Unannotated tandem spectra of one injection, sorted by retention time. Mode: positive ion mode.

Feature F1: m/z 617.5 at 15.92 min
- below 15%: 319.5 337.4 347.3 377.4
- above 15% of base peak: 291.3 309.4 361.3 365.4 379.3 383.4 395.4 431.5 449.4 467.5 485.4 527.4 581.4 599.5

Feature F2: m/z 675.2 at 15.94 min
- below 15%: 347.3 417.6 495.4 513.6 543.6 601.6 603.6 613.5 614.4 615.6 617.4 630.2 631.5 639.4
- above 15% of base peak: 430.3 616.5 656.9 657.6

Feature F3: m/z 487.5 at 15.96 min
- below 15%: 263.5 311.3 335.3 337.4 361.3 379.3 393.3 405.3 415.3 433.6 444.1 447.1 463.2 463.9
- above 15% of base peak: 397.5 445.9 451.5 469.4

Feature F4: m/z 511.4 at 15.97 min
- below 15%: 267.3 285.2 295.2 335.2 351.4 363.3 393.4 405.4 423.4 469.6 475.4 483.4
- above 15% of base peak: 379.5 397.3 415.4 433.5 451.5 493.4

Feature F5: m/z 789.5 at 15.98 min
- below 15%: 395.4 413.4 467.3 627.6 685.7 703.5 727.6 729.6 789.6
- above 15% of base peak: 431.5 449.5 571.5 623.6 667.6 717.7 731.6 745.7 771.6

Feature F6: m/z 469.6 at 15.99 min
- below 15%: 227.4 239.3 255.2 257.2 333.4 353.3 361.5 363.4 379.4 380.9 381.5 393.3 395.5 397.3 405.5 415.5
- above 15% of base peak: 433.5 451.5

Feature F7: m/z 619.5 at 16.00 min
- below 15%: 311.2 375.4 385.4 450.7 469.5 513.4 543.6 575.6 583.4
- above 15% of base peak: 379.6 397.4 415.4 433.5 451.5 457.3 529.5 547.5 601.5

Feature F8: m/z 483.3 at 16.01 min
- below 15%: 257.2 303.2 349.3 363.5 367.3 377.4 393.4 397.4 411.3 421.3 423.5 429.4 437.5 459.6
- above 15% of base peak: 439.4 442.1 447.5 465.5

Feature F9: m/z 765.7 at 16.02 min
- below 15%: 433.5 547.5 645.6 661.7 669.6 687.6 701.5 703.0 705.7 707.7 722.5 729.5 745.9
- above 15% of base peak: 639.6 679.6 703.8 721.5 747.6

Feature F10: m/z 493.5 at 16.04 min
- below 15%: 213.1 289.4 317.4 335.5 359.5 361.1 377.5 397.5 447.6 474.0 475.5
- above 15% of base peak: 379.4 415.5 433.5

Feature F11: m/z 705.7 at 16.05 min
- below 15%: 379.3 393.5 397.5 415.5 433.4 451.5 469.4 487.5 615.3 627.6 633.4 643.5 646.7 661.6 669.5
- above 15% of base peak: 644.9 645.7 687.6

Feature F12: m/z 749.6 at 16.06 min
- below 15%: 360.2 361.2 453.6 471.3 495.4 515.4 531.6 575.8 645.6 663.7 671.6 673.6 687.5 691.7
- above 15% of base peak: 435.1 689.5 705.6 731.5

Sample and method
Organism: Actaea racemosa
MS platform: LTQ XL
Preparation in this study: Plant material and supplements extracted; some extracts fractionated by water-methanol steps; analysed by LC-MS/MS on an LTQ XL.
Material: seed extract
Project: Analysis of botanicals and botanical supplements by LC-MS/MS-based molecular networking: approaches for annotating plant metabolites and authentication
